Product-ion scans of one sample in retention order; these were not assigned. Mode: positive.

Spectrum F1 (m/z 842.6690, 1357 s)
842.6762=0.190
824.7628=0.051
824.6483=0.050
798.6750=0.061
720.5566=0.040
611.7626=0.037
186.0766=0.069
185.0760=0.181
184.0728=1.000
159.0797=0.036

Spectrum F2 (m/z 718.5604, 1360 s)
700.6588=0.079
699.7022=0.035
577.5939=1.000
164.0521=0.361

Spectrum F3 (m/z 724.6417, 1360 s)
706.7714=0.065
489.4856=0.130
488.5135=1.000
486.5463=0.082
380.3678=0.033

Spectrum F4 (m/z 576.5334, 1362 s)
559.5988=0.061
558.6104=0.439
557.6970=0.101
338.3382=0.161
324.3087=1.000
319.3049=0.086
307.2747=0.110
306.2902=0.392
295.2709=0.136
270.2968=0.093

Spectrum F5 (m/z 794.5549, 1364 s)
776.6856=0.980
692.7115=0.089
631.6280=0.048
530.5333=0.048
528.3679=0.078
516.4240=0.111
515.4995=0.049
378.3725=0.051
368.1289=0.087
164.0102=1.000

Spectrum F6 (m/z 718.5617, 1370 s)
700.7098=0.218
699.7177=0.126
682.7003=0.034
577.6201=1.000
164.0964=0.168

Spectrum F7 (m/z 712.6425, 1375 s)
694.7057=0.044
489.4432=0.132
488.4555=1.000
474.4882=0.061
460.4674=0.081

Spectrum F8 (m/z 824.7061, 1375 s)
806.7809=0.044
806.6049=0.059
184.0729=1.000
146.9815=0.034

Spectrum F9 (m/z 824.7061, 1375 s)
807.7803=0.092
806.7763=1.000
792.7394=0.037
788.7792=0.098
766.6935=0.050
765.6877=0.063
662.8004=0.032
184.0565=0.050

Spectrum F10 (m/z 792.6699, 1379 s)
774.7916=0.062
528.4760=1.000
510.4813=0.230
500.4601=0.525
482.4561=0.269

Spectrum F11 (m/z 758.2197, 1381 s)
415.0357=0.460
359.0276=0.288
355.0692=0.378
341.0171=0.705
299.0610=0.377
281.0503=1.000
225.0425=0.151
221.0839=0.425
149.0445=0.334
147.0653=0.268

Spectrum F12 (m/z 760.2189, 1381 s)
417.0338=0.395
343.0147=0.484
341.0169=0.567
299.0608=0.356
283.0475=0.486
282.0506=0.381
281.0503=1.000
221.0839=0.500
149.0445=0.498
147.0653=0.401

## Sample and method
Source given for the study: soil microbial community
MS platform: LTQ Orbitrap Velos Pro
Material: arid grassland soil
Method: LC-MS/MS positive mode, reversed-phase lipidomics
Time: 0 min after wet-up
Treatment: dry soil, no rewetting
Data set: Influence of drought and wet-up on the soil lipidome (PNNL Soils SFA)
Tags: soil lipidomics, drought, wet-up
